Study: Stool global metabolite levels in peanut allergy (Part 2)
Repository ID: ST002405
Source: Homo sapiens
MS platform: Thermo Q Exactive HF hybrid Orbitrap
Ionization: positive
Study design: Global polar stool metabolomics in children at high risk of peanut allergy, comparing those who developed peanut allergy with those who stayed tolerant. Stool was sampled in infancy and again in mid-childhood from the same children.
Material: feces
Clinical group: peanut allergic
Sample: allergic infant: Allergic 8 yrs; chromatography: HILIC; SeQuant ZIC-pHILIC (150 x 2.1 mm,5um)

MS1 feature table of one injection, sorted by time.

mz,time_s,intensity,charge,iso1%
365.1802,625,1.9e5,1,23
200.0922,625,1.3e5,-,-
289.1377,625,1.2e5,-,-
318.1280,625,1.1e5,-,-
183.0866,625,1.1e5,-,-
147.0849,625,9.9e4,-,-
176.1342,626,3.8e5,-,-
207.0981,626,2.6e5,-,-
365.1835,626,1.7e5,1,26
380.1831,626,1.7e5,1,30
287.1223,626,1.5e5,-,-
270.1194,626,1.4e5,-,-
203.1027,626,1.0e5,-,-
310.1145,627,2.4e5,-,-
132.0661,627,2.1e5,-,-
214.0717,627,1.7e5,-,-
216.0870,628,5.1e5,1,9
283.1412,628,2.6e5,1,15
283.1388,628,2.6e5,1,15
310.1115,628,2.4e5,-,-
98.0607,628,2.2e5,-,-
202.1068,628,1.5e5,-,-
316.1371,628,1.1e5,-,-
204.1236,628,1.0e5,-,-
233.0621,628,1.0e5,-,-
248.1137,630,4.1e5,-,-
320.1464,630,4.1e5,-,-
290.1241,630,3.9e5,-,-
220.0820,630,2.6e5,-,-
287.1250,630,1.5e5,-,-
218.6233,630,1.3e5,-,-
198.0977,630,1.2e5,-,-
183.0868,630,1.2e5,-,-
255.1353,630,1.1e5,-,-
189.0873,630,1.1e5,-,-
260.1119,630,1.1e5,-,-
199.1085,630,9.1e4,-,-
342.1672,631,3.4e5,-,-
205.0689,631,2.9e5,-,-
159.0769,631,1.5e5,-,-
342.1642,632,3.4e5,-,-
176.0490,632,2.5e5,-,-
303.1564,632,1.1e5,-,-
320.1437,634,3.6e5,-,-
213.0988,634,3.2e5,-,-
244.1302,634,2.4e5,-,-
346.1990,634,2.1e5,-,-
346.1953,634,1.9e5,-,-
204.0986,634,1.8e5,-,-
326.1460,634,1.7e5,-,-
105.0745,634,1.6e5,-,-
233.0640,634,1.5e5,-,-
364.1493,634,1.4e5,-,-
177.5979,634,1.3e5,-,-
300.1302,634,1.2e5,-,-
340.1620,634,1.0e5,-,-
340.1582,634,9.6e4,-,-
156.0424,635,3.6e5,-,-
260.1614,635,3.4e5,1,13
244.1281,635,1.6e5,-,-
144.1024,635,1.5e5,-,-
227.1391,635,1.1e5,-,-
241.1305,636,1.3e5,-,-
303.1535,636,1.0e5,-,-
228.0984,638,3.7e5,-,-
260.1593,638,3.5e5,1,12
130.0867,638,2.3e5,-,-
364.1459,638,2.1e5,-,-
326.1428,638,1.9e5,-,-
258.1089,638,1.8e5,-,-
86.0608,638,1.2e5,-,-
437.2106,638,1.2e5,1,31
188.0666,638,1.0e5,-,-
211.0582,638,9.4e4,-,-
146.0490,639,3.2e5,-,-
178.1075,639,2.9e5,-,-
228.0972,639,2.8e5,-,-
218.1390,639,2.2e5,-,-
220.1299,639,2.0e5,-,-
225.1218,639,1.9e5,-,-
173.0923,639,1.6e5,-,-
208.1182,639,1.5e5,-,-
206.1396,639,1.4e5,-,-
86.0605,639,1.2e5,-,-
241.1284,639,1.1e5,-,-
202.1078,640,2.9e5,-,-
288.1063,640,2.6e5,-,-
271.0992,640,2.4e5,-,-
272.1253,640,2.1e5,1,23
187.1082,640,2.0e5,-,-
240.0857,640,1.7e5,-,-
206.1380,640,1.5e5,-,-
225.1205,640,1.4e5,-,-
184.0724,640,1.2e5,-,-
144.1023,640,1.1e5,-,-
437.2156,640,1.0e5,1,35
176.1284,640,1.0e5,-,-
436.2427,640,9.2e4,-,-
260.1315,640,9.1e4,-,-
220.1184,642,2.9e5,-,-
495.2995,642,1.4e5,1,40
255.1328,642,1.2e5,-,-
436.2381,642,1.2e5,-,-
271.1301,642,1.1e5,-,-
160.0607,642,9.2e4,-,-
272.1227,643,2.7e5,1,19
152.1285,643,2.3e5,-,-
240.0876,643,2.1e5,-,-
258.1089,643,1.5e5,-,-
410.1635,643,1.4e5,-,-
300.1272,643,1.2e5,-,-
253.1171,643,1.1e5,-,-
191.1030,643,1.0e5,-,-
233.1506,643,1.0e5,-,-
277.1405,644,2.4e5,-,-
495.2947,644,2.2e5,1,25
203.0528,644,1.3e5,-,-
166.0647,644,1.1e5,-,-
260.1121,644,1.0e5,-,-
223.0999,644,9.9e4,-,-
368.1571,644,9.2e4,-,-
146.1116,646,3.7e5,1,18
355.1590,646,2.0e5,-,-
329.1326,646,1.2e5,-,-
90.0919,646,1.2e5,-,-
220.1190,647,2.4e5,-,-
288.1088,647,2.2e5,-,-
82.0657,647,2.2e5,-,-
252.1087,647,2.1e5,-,-
232.1189,647,2.0e5,-,-
232.1171,647,1.9e5,-,-
160.0974,647,1.8e5,-,-
329.1358,647,1.3e5,-,-
208.0821,647,1.1e5,-,-
233.1129,647,9.8e4,-,-
147.0788,648,4.2e5,-,-
148.0605,648,3.1e5,-,-
246.1094,648,2.5e5,-,-
252.1067,648,2.4e5,-,-
373.1737,648,2.1e5,-,-
150.0585,648,1.9e5,-,-
145.6625,648,1.7e5,-,-
150.0763,648,1.6e5,-,-
185.1654,648,1.5e5,-,-
439.1445,648,1.5e5,-,-
146.5020,648,1.5e5,-,-
130.0868,648,1.4e5,-,-
144.1024,648,1.2e5,-,-
253.1193,648,1.1e5,-,-
86.0971,648,9.5e4,-,-
277.1381,649,2.5e5,-,-
495.3001,649,1.8e5,-,-
355.1628,649,1.3e5,-,-
218.1029,651,1.7e5,-,-
251.1307,651,1.5e5,-,-
305.0841,651,1.5e5,-,-
357.1667,651,1.3e5,-,-
300.1304,651,1.2e5,-,-
208.1185,651,1.0e5,-,-
194.1023,651,9.4e4,-,-
348.1454,652,5.6e5,1,18
234.0981,652,1.5e5,-,-
349.1450,652,1.5e5,-,-
388.1577,652,1.3e5,-,-
439.1397,652,1.2e5,-,-
264.1065,652,1.0e5,-,-
264.1455,652,9.2e4,-,-
373.1699,653,2.7e5,1,18
388.1618,653,9.4e4,-,-
246.1817,655,5.4e5,1,13
74.0608,655,4.4e5,-,-
110.0716,655,3.3e5,-,-
184.0606,655,1.5e5,-,-
198.0976,655,1.4e5,-,-
214.0910,655,1.4e5,-,-
283.1385,655,1.0e5,-,-
180.0869,656,4.3e5,-,-
118.0796,656,3.7e5,-,-
202.1078,656,3.1e5,-,-
107.0660,656,2.4e5,-,-
146.9806,656,2.1e5,-,-
305.0859,656,1.5e5,-,-
189.1238,656,1.5e5,-,-
219.1349,656,1.4e5,-,-
172.0607,656,1.2e5,-,-
274.1272,656,1.2e5,-,-
278.0627,656,1.1e5,-,-
315.1289,656,1.1e5,-,-
358.1592,656,1.0e5,-,-
214.0702,656,1.0e5,-,-
245.1143,656,9.6e4,-,-
324.1305,656,9.5e4,-,-
238.0704,657,3.5e5,1,13
144.0660,657,3.4e5,-,-
238.0718,657,3.2e5,1,14
192.0659,657,2.3e5,-,-
209.0929,657,1.8e5,-,-
140.0346,657,1.6e5,-,-
78.0678,657,1.2e5,-,-
185.1650,657,1.1e5,-,-
382.1724,657,1.1e5,-,-
360.1519,657,9.7e4,-,-
130.1595,657,9.3e4,-,-
254.1220,657,9.1e4,-,-
223.1082,659,4.1e5,-,-
192.0870,659,3.2e5,-,-
178.0591,659,2.0e5,-,-
90.0920,659,1.4e5,-,-
232.0826,659,1.0e5,-,-
274.1297,659,1.0e5,-,-
250.1466,659,1.0e5,-,-
86.0970,659,1.0e5,-,-
156.0416,659,9.8e4,-,-
271.1271,660,2.1e5,-,-
187.0705,660,2.0e5,-,-
285.1444,660,1.7e5,-,-
229.0809,660,1.7e5,-,-
209.0917,660,1.2e5,-,-
164.0851,661,4.7e5,-,-
238.1292,661,3.0e5,-,-
174.0513,661,2.4e5,-,-
131.0456,661,2.2e5,-,-
178.0711,661,1.6e5,-,-
213.0590,661,1.6e5,-,-
258.1107,661,1.6e5,-,-
198.0980,661,1.3e5,-,-
392.1527,661,1.2e5,-,-
205.0899,661,1.2e5,-,-
157.0744,661,1.0e5,-,-
149.0237,661,9.3e4,-,-
168.1022,663,4.5e5,1,8
229.0827,663,1.9e5,-,-
260.1121,663,1.7e5,-,-
163.1333,663,1.6e5,-,-
392.1571,663,1.1e5,-,-
416.1568,663,1.1e5,-,-
416.1527,663,9.9e4,-,-
186.0765,664,3.9e5,-,-
271.1277,664,2.5e5,-,-
90.0708,664,2.2e5,-,-
198.0755,664,9.6e4,-,-
231.0977,665,5.1e5,-,-
144.9826,665,4.3e5,-,-
307.1485,665,3.7e5,1,14
90.0399,665,2.6e5,-,-
234.0773,665,2.4e5,-,-
273.1066,665,2.3e5,-,-
213.0600,665,1.9e5,-,-
285.1456,665,1.6e5,1,20
294.1642,665,1.5e5,-,-
220.0817,665,1.5e5,-,-
294.1671,665,1.3e5,-,-
332.5598,665,9.2e4,-,-
307.1509,667,3.7e5,1,14
273.1090,667,2.7e5,-,-
159.0767,667,2.1e5,-,-
131.0819,667,1.9e5,-,-
198.0769,667,9.4e4,-,-
206.1389,668,1.6e5,-,-
278.1248,668,1.1e5,-,-
347.1542,669,1.7e5,-,-
178.0715,669,9.5e4,-,-
192.1234,671,3.5e5,-,-
347.1575,672,1.9e5,-,-
492.1701,672,1.5e5,1,32
116.0711,672,1.0e5,-,-
254.1239,672,9.1e4,-,-
161.0924,673,5.6e5,-,-
134.0815,673,5.3e5,-,-
144.9825,673,4.4e5,-,-
229.1295,673,3.8e5,-,-
203.0528,673,3.6e5,-,-
131.0820,673,2.5e5,-,-
241.2032,673,1.6e5,1,15
276.1427,673,1.2e5,-,-
417.1839,673,1.1e5,-,-
159.0769,673,1.1e5,-,-
129.0663,674,3.8e5,-,-
192.1231,674,3.5e5,-,-
261.1431,674,1.4e5,-,-
314.1248,674,1.2e5,-,-
508.1672,674,1.1e5,-,-
276.1453,674,9.9e4,-,-
97.9919,674,9.4e4,-,-
317.1912,674,9.3e4,-,-
88.0763,676,1.1e5,-,-
508.1615,676,1.0e5,-,-
213.0986,677,3.6e5,-,-
229.1303,677,3.4e5,-,-
144.0660,677,1.4e5,-,-
314.1215,677,1.4e5,-,-
190.1069,677,1.3e5,-,-
338.1460,677,1.2e5,-,-
147.0849,677,1.2e5,-,-
88.0399,677,1.1e5,-,-
260.0751,677,1.1e5,-,-
110.0719,677,9.8e4,-,-
259.1389,678,3.0e5,1,12
152.1286,678,1.4e5,-,-
194.1018,678,1.1e5,-,-
272.1137,678,1.0e5,-,-
203.0528,679,5.0e5,-,-
259.1408,679,3.2e5,1,11
164.0920,679,2.9e5,-,-
90.0399,679,2.0e5,-,-
214.0909,679,1.8e5,-,-
261.1456,679,1.2e5,-,-
102.0919,679,9.3e4,-,-
178.1077,681,5.3e5,-,-
204.0872,681,3.0e5,-,-
269.1482,681,2.8e5,-,-
234.0779,681,2.5e5,-,-
148.0432,681,1.9e5,-,-
190.0250,682,2.3e5,-,-
350.1425,682,1.5e5,-,-
269.1504,683,2.2e5,-,-
273.1454,683,1.5e5,-,-
313.1385,683,1.1e5,-,-
220.0816,684,3.4e5,-,-
131.0535,684,2.9e5,-,-
84.0813,684,1.4e5,-,-
203.1033,684,1.0e5,-,-
335.0926,684,1.0e5,-,-
258.1572,684,9.4e4,-,-
171.0767,686,4.8e5,-,-
308.1349,686,4.0e5,1,13
182.0452,686,3.1e5,-,-
302.1331,686,1.8e5,-,-
241.2010,686,1.8e5,-,-
214.0914,686,1.6e5,-,-
273.1428,686,1.5e5,-,-
154.0503,686,1.3e5,-,-
180.0447,686,1.3e5,-,-
401.1188,686,1.0e5,-,-
266.1241,687,4.4e5,1,14
135.1019,687,3.9e5,-,-
180.0870,687,3.8e5,-,-
192.0863,687,2.3e5,-,-
198.0972,687,1.9e5,-,-
169.0975,687,1.7e5,-,-
144.0659,687,1.6e5,-,-
194.1028,687,1.3e5,-,-
234.1325,687,1.3e5,-,-
277.1405,687,1.2e5,-,-
214.0708,687,1.2e5,-,-
106.0867,687,1.1e5,-,-
256.0913,687,9.9e4,-,-
335.0964,687,9.1e4,-,-
130.0863,688,2.1e5,-,-
252.1066,688,2.1e5,-,-
169.0586,688,2.1e5,-,-
131.0819,688,2.0e5,-,-
219.0977,688,1.4e5,-,-
289.1881,688,1.1e5,-,-
255.0960,688,9.6e4,-,-
256.0937,688,9.1e4,-,-
290.1353,690,5.1e5,1,12
274.1382,690,2.9e5,-,-
196.0819,691,5.2e5,-,-
253.1190,691,3.3e5,-,-
84.0814,691,3.2e5,-,-
130.0868,691,2.7e5,-,-
129.1027,691,1.7e5,-,-
277.1377,691,1.3e5,-,-
234.1095,691,9.2e4,-,-
211.1063,691,9.2e4,-,-
139.0181,693,5.6e5,-,-
274.1406,693,2.8e5,-,-
308.1435,693,1.4e5,-,-
289.1853,693,1.4e5,-,-
227.0734,693,1.2e5,-,-
184.1083,694,5.1e5,-,-
160.1084,694,2.6e5,-,-
169.0976,694,1.7e5,-,-
172.0972,694,1.2e5,-,-
306.1165,694,1.1e5,-,-
171.1495,695,2.6e5,-,-
253.1170,695,2.4e5,-,-
302.1358,695,1.9e5,-,-
189.1700,695,1.9e5,-,-
198.0977,695,1.5e5,-,-
131.0820,695,1.4e5,-,-
177.0758,695,9.3e4,-,-
146.9808,697,1.6e5,-,-
192.0241,698,1.2e5,-,-
173.0923,698,1.1e5,-,-
348.1264,700,3.1e5,-,-
329.1685,700,2.0e5,-,-
410.1675,700,2.0e5,-,-
228.0983,700,1.6e5,-,-
308.1462,700,1.3e5,-,-
428.1785,700,1.3e5,-,-
379.1797,700,1.2e5,-,-
306.1195,700,1.1e5,-,-
416.1780,700,9.2e4,-,-
170.0425,701,4.1e5,-,-
258.1072,701,2.4e5,-,-
338.1460,701,2.1e5,-,-
152.1284,701,2.1e5,-,-
258.1093,701,2.0e5,-,-
